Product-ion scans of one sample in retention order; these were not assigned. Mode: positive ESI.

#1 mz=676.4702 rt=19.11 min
> 25 %: 273.221	301.216	302.218	319.228	323.222
5–25 %: 274.225	303.224	305.216	320.234	324.223

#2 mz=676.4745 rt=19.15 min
> 25 %: 273.222	301.215	305.208	319.224	323.220
5–25 %: 255.209	274.226	302.223	324.223	341.228

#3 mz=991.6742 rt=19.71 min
> 25 %: 991.683
5–25 %: 273.221	301.216	601.444	619.417	937.666	938.671	955.669	973.678	974.707

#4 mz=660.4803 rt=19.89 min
> 25 %: 255.210	273.220	301.216
5–25 %: 131.082	145.099	199.145	289.212	289.263	307.225	319.223

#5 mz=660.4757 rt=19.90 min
> 25 %: 255.209	273.220	301.215
5–25 %: 145.097	256.214	274.228	290.214	302.217	307.224	319.227

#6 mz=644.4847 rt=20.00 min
> 25 %: 273.220	301.213	591.438	592.436
5–25 %: 127.114	255.208	256.215	274.224	319.231	593.451

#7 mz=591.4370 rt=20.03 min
> 25 %: 273.222	591.436
5–25 %: 127.115	131.084	149.126	187.147	199.145	255.216	256.213	274.228

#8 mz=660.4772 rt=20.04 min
> 25 %: 145.098	255.209	273.221	289.220	301.215	307.221	319.223
5–25 %: 185.127	274.223	302.219

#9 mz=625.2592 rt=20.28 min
> 25 %: 109.099	145.101	209.158	255.210	273.223	301.210	301.270	539.241	565.246	607.377

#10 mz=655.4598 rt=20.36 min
> 25 %: 255.212	273.219	274.225	301.214	319.226	619.433
5–25 %: 131.085	145.099	302.221	637.451

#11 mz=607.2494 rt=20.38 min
> 25 %: 607.258
5–25 %: 111.074	287.220	547.235	548.224	589.394	591.391

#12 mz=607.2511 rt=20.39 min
> 25 %: 607.256
5–25 %: 547.274
≤ 5 %: 545.412	560.403	588.438	589.376

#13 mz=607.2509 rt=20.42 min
> 25 %: 607.257
5–25 %: 547.236	549.233	589.502
≤ 5 %: 161.145	269.203	323.213	548.226

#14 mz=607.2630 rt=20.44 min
> 25 %: 71.047	159.145	220.166	271.197	273.230	489.397	547.233	548.233	587.604	591.442

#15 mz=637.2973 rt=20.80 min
> 25 %: 581.243	582.248	637.305
5–25 %: 273.221	301.210	319.219	393.083	525.206	581.416	619.443

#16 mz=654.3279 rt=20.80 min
> 25 %: 637.310	638.301
5–25 %: 127.110	199.145	273.220	303.185	581.241	582.231	639.313	640.326

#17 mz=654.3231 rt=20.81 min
> 25 %: 581.241	637.303	638.300
5–25 %: 255.207	273.226	301.218	319.222	582.251
≤ 5 %: 303.199	639.324

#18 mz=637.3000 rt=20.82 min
> 25 %: 581.243	582.241	637.302
5–25 %: 273.217	393.073	525.195	583.233	619.436
≤ 5 %: 119.087	526.195

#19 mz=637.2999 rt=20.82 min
> 25 %: 581.245	637.306
5–25 %: 255.208	273.216	301.218	393.091	525.210	582.243	583.245
≤ 5 %: 526.181

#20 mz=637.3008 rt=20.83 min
> 25 %: 581.242	582.246	637.303
5–25 %: 273.222	525.187	583.240
≤ 5 %: 71.048	301.218	393.089	619.424

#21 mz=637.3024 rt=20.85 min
> 25 %: 581.239	582.243	637.306
5–25 %: 273.224	337.026	393.079	525.176
≤ 5 %: 526.183	583.256	621.454

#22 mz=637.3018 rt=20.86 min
> 25 %: 581.237	637.301
5–25 %: 301.208	525.176	582.250
≤ 5 %: 255.207	273.223	303.223	583.225	619.473

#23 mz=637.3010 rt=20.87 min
> 25 %: 581.245	637.298
5–25 %: 273.228	285.223	301.223	303.231	525.199	582.249	582.388	583.245

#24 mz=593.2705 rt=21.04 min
> 25 %: 593.276
5–25 %: 591.258
≤ 5 %: 187.150	255.278	355.247	533.296	591.377

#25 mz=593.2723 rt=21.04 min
> 25 %: 593.276
5–25 %: 591.263
≤ 5 %: 137.058	269.275	275.215	518.220	533.255	551.226	591.373

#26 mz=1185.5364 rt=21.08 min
> 25 %: 593.274	594.278
5–25 %: 595.289
≤ 5 %: 595.373	596.337	937.583

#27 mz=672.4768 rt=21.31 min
> 25 %: 255.209	273.221	301.216	302.220	319.225
5–25 %: 185.125	274.225	320.244	619.420	637.430

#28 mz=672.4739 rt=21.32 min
> 25 %: 255.209	273.221	274.225	301.212	302.217	319.229
5–25 %: 127.110	131.111	256.213	320.229

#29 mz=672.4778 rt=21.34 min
> 25 %: 255.209	273.219	301.212	319.226
5–25 %: 131.088	145.103	256.205	274.228	302.216	320.233

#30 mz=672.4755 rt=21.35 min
> 25 %: 273.222	274.225	301.217	319.226
5–25 %: 131.080	145.103	255.211	302.220	320.224	619.419

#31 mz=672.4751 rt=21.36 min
> 25 %: 255.207	273.219	301.214	319.224
5–25 %: 131.082	145.099	274.230	302.212	320.229	621.474

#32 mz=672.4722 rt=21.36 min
> 25 %: 255.210	273.218	301.216	302.220	319.224
5–25 %: 187.150	199.143	201.175	274.224	320.251

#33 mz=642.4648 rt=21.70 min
> 25 %: 145.099	255.210	273.219	274.227	301.213
5–25 %: 131.087	171.115	199.148	256.214	607.426

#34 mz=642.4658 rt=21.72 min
> 25 %: 131.084	255.208	273.220	301.215
5–25 %: 145.100	187.144	199.149	274.226	289.207	302.219

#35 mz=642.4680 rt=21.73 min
> 25 %: 255.208	273.219	274.221	301.216
5–25 %: 131.084	143.082	145.101	199.147	256.211	302.219

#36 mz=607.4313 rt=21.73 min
> 25 %: 131.084	145.101	187.148	199.148	255.209	273.220	274.226	301.214
5–25 %: 71.048	256.216

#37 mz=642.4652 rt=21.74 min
> 25 %: 255.209	273.220	301.215
5–25 %: 131.085	145.101	171.116	199.146	256.214	274.225	302.222

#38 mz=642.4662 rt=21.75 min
> 25 %: 145.101	255.209	273.220	301.215
5–25 %: 131.085	143.083	159.118	199.146	256.213	274.225

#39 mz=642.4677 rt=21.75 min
> 25 %: 255.209	273.220	274.223	301.216
5–25 %: 131.085	143.084	145.099	199.147	256.212	302.217

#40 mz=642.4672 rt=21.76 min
> 25 %: 255.210	273.220	301.216
5–25 %: 131.085	145.101	171.114	199.145	256.215	274.223	302.221

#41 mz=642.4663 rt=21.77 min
> 25 %: 255.210	273.220	301.216
5–25 %: 131.084	143.086	145.100	199.148	256.213	274.224	302.217

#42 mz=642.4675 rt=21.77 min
> 25 %: 255.209	273.220	301.216
5–25 %: 131.085	145.100	187.145	199.151	256.212	274.222	302.218

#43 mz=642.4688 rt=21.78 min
> 25 %: 255.210	273.221	301.216
5–25 %: 131.085	145.100	171.117	199.149	256.215	274.222	302.217

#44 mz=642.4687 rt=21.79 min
> 25 %: 255.209	273.220	301.215
5–25 %: 131.086	145.099	171.118	199.147	256.214	274.224	302.219

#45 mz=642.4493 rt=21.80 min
> 25 %: 255.209	273.220	301.215
5–25 %: 131.085	143.085	145.102	199.146	256.216	274.223	302.217

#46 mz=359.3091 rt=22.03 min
> 25 %: 71.085	81.071	83.086	85.101	95.085	97.102	109.102	123.117	267.266	341.303

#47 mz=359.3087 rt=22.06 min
> 25 %: 71.085	81.068	83.084	85.100	95.085	97.101	109.100	123.114	267.268
5–25 %: 67.053

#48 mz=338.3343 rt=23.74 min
> 25 %: 69.069	71.085	81.071	83.086	95.085	97.101	100.074	111.115	114.092	135.116

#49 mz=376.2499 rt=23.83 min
> 25 %: 292.196	293.189	302.188
5–25 %: 275.171	358.255

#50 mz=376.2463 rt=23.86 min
> 25 %: 292.193	293.191	302.185
5–25 %: 209.121	219.112	275.160	303.182	358.248

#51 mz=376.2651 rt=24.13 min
> 25 %: 126.081	209.126	292.197	302.185	358.271
5–25 %: 275.167

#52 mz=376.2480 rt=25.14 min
> 25 %: 292.198	293.190	302.185
5–25 %: 181.967	303.242

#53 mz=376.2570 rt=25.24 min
> 25 %: 376.256
5–25 %: 292.207	293.190	302.178	304.186	374.251

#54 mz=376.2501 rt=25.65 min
> 25 %: 376.255
5–25 %: 292.207	302.193	358.234

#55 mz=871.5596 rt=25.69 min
> 25 %: 871.568
5–25 %: 99.081	405.238	533.246	593.328

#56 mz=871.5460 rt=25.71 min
> 25 %: 533.253	594.259	701.293

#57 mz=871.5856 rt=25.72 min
> 25 %: 501.454	593.262	839.654

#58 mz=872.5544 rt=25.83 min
> 25 %: 594.297

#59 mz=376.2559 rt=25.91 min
> 25 %: 376.255
5–25 %: 209.124	275.176	292.208	293.187	302.183	303.253

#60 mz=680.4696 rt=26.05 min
> 25 %: 607.396	663.452	664.454
5–25 %: 551.312	552.327	608.390	609.385	664.610	665.447	665.555

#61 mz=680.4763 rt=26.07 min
> 25 %: 607.383	663.451	664.451
5–25 %: 551.318	552.342	607.479	608.392	665.446	666.450

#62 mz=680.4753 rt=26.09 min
> 25 %: 607.385	663.453	664.457
5–25 %: 551.321	608.389	665.437
≤ 5 %: 302.028	495.388	663.209	666.411

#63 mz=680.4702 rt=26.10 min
> 25 %: 607.383	663.450	664.451
5–25 %: 551.321	552.342	608.389	665.465
≤ 5 %: 495.258

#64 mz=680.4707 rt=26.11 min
> 25 %: 607.385	663.448	664.455
5–25 %: 551.338	552.336	608.396	665.454
≤ 5 %: 135.080	496.333	664.713

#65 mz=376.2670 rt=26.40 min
> 25 %: 85.057	209.128	292.207	293.193	302.184

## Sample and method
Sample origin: Eremophila cuneifolia
Acquired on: micrOTOF-Q II
Phylogenetic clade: h11
Material: leaf extract
Setting: eremean
Title: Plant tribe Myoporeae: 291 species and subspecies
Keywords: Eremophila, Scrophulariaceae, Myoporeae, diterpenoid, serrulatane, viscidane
